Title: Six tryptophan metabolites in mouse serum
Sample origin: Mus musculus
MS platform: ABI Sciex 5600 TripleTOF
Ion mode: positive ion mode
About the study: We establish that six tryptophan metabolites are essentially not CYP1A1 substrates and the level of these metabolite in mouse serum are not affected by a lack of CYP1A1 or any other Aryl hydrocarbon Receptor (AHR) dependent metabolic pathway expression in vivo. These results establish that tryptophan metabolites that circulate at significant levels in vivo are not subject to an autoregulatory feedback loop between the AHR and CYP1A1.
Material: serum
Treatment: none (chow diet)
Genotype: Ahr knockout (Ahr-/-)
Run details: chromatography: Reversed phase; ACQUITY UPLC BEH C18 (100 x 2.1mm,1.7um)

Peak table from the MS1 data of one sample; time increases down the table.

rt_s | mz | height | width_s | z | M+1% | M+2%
246 | 215.0157 | 1.2e2 | 21 | - | - | -
246 | 313.8692 | 1.1e2 | 13 | - | - | -
246 | 136.9220 | 1.1e2 | 52 | - | - | -
249 | 239.0879 | 5.8e2 | 10 | - | - | -
249 | 199.0947 | 3.8e2 | 16 | - | - | -
249 | 367.1493 | 2.4e2 | 10 | - | - | -
249 | 361.2356 | 1.5e2 | 21 | - | - | -
249 | 234.9461 | 1.4e2 | 21 | - | - | -
249 | 341.0949 | 8.5e1 | 16 | - | - | -
249 | 153.0898 | 7.8e1 | 16 | - | - | -
249 | 270.8896 | 5.7e1 | 18 | - | - | -
249 | 81.9368 | 5.7e1 | 21 | - | - | -
249 | 306.8506 | 5.1e1 | 18 | - | - | -
249 | 142.9601 | 4.8e1 | 18 | - | - | -
251 | 207.0624 | 2.9e2 | 16 | - | - | -
251 | 160.0749 | 2.0e2 | 16 | - | - | -
251 | 230.1384 | 1.5e2 | 13 | - | - | -
251 | 313.1439 | 1.4e2 | 67 | - | - | -
251 | 301.1401 | 9.7e1 | 28 | - | - | -
251 | 307.5842 | 7.5e1 | 16 | - | - | -
251 | 121.0641 | 7.0e1 | 16 | - | - | -
251 | 189.0759 | 6.3e1 | 21 | - | - | -
254 | 142.9380 | 1.2e2 | 65 | - | - | -
254 | 359.2039 | 9.8e1 | 21 | - | - | -
254 | 191.1033 | 4.3e1 | 21 | - | - | -
254 | 384.2452 | 4.0e1 | 13 | - | - | -
257 | 157.0830 | 6.7e2 | 13 | - | - | -
257 | 131.9289 | 1.8e2 | 60 | - | - | -
257 | 183.0991 | 1.4e2 | 23 | - | - | -
257 | 136.0613 | 1.3e2 | 13 | - | - | -
257 | 436.3442 | 1.1e2 | 18 | - | - | -
257 | 297.1463 | 1.0e2 | 18 | - | - | -
257 | 308.0851 | 9.1e1 | 21 | - | - | -
257 | 74.0593 | 5.0e1 | 18 | - | - | -
257 | 223.0601 | 4.3e1 | 23 | - | - | -
259 | 196.0843 | 1.0e3 | 8 | - | - | -
259 | 190.0492 | 3.5e2 | 13 | - | - | -
259 | 173.0772 | 8.3e1 | 18 | - | - | -
262 | 141.0903 | 7.7e2 | 13 | - | - | -
262 | 95.0851 | 6.4e2 | 13 | - | - | -
262 | 181.0829 | 2.6e2 | 13 | - | - | -
264 | 281.1131 | 7.1e2 | 10 | - | - | -
264 | 140.0677 | 4.2e2 | 39 | - | - | -
264 | 182.0791 | 2.2e2 | 16 | - | - | -
264 | 159.9631 | 1.2e2 | 36 | - | - | -
264 | 167.9180 | 7.4e1 | 39 | - | - | -
264 | 75.0436 | 5.5e1 | 41 | - | - | -
267 | 137.0599 | 9.7e2 | 16 | - | - | -
267 | 114.0907 | 6.3e2 | 13 | - | - | -
267 | 81.0696 | 1.7e2 | 16 | - | - | -
267 | 197.0809 | 1.7e2 | 18 | - | - | -
267 | 309.2044 | 1.4e2 | 36 | - | - | -
267 | 145.0471 | 1.1e2 | 34 | - | - | -
267 | 59.0492 | 5.1e1 | 52 | - | - | -
269 | 201.1096 | 6.9e2 | 8 | 1 | 14 | -
269 | 185.1147 | 9.5e1 | 65 | - | - | -
269 | 119.0863 | 8.9e1 | 67 | - | - | -
269 | 187.0693 | 8.6e1 | 23 | - | - | -
269 | 327.0035 | 8.6e1 | 23 | - | - | -
272 | 291.1424 | 3.6e2 | 13 | - | - | -
272 | 218.9698 | 2.5e2 | 13 | - | - | -
272 | 225.0729 | 2.5e2 | 31 | - | - | -
272 | 55.0078 | 1.6e2 | 31 | - | - | -
272 | 167.0695 | 1.5e2 | 10 | - | - | -
275 | 166.0846 | 2.2e2 | 8 | - | - | -
275 | 185.0797 | 1.3e2 | 52 | - | - | -
275 | 193.9192 | 1.2e2 | 21 | - | - | -
275 | 269.9502 | 8.1e1 | 13 | - | - | -
275 | 310.9779 | 8.1e1 | 16 | - | - | -
275 | 129.0532 | 7.4e1 | 28 | - | - | -
277 | 365.0842 | 3.8e2 | 16 | - | - | -
277 | 236.9406 | 2.4e2 | 34 | - | - | -
277 | 211.0945 | 2.3e2 | 10 | - | - | -
277 | 153.0906 | 1.7e2 | 10 | - | - | -
277 | 193.9217 | 1.5e2 | 41 | - | - | -
277 | 279.0932 | 1.2e2 | 34 | - | - | -
277 | 121.0643 | 1.1e2 | 13 | - | - | -
277 | 270.8902 | 9.6e1 | 16 | - | - | -
277 | 126.9630 | 9.2e1 | 47 | - | - | -
277 | 184.0589 | 5.9e1 | 18 | - | - | -
277 | 232.9071 | 5.8e1 | 10 | - | - | -
277 | 154.9663 | 5.4e1 | 39 | - | - | -
280 | 393.2947 | 6.0e1 | 10 | - | - | -
280 | 225.1111 | 5.4e1 | 21 | - | - | -
280 | 128.9705 | 5.2e1 | 13 | - | - | -
280 | 161.9699 | 5.1e1 | 18 | - | - | -
285 | 225.0737 | 4.7e2 | 13 | - | - | -
285 | 141.0891 | 2.0e2 | 21 | - | - | -
285 | 261.1298 | 1.4e2 | 23 | - | - | -
285 | 257.1462 | 1.4e2 | 57 | - | - | -
285 | 139.0731 | 1.3e2 | 18 | - | - | -
285 | 688.7406 | 1.2e2 | 16 | - | - | -
285 | 392.2861 | 1.1e2 | 28 | - | - | -
285 | 215.0894 | 1.0e2 | 21 | - | - | -
285 | 127.0388 | 8.3e1 | 23 | - | - | -
285 | 142.9617 | 6.8e1 | 28 | - | - | -
285 | 80.0497 | 6.4e1 | 52 | - | - | -
285 | 371.1023 | 4.1e1 | 26 | - | - | -
285 | 102.0911 | 4.1e1 | 34 | - | - | -
288 | 335.1257 | 2.8e2 | 106 | - | - | -
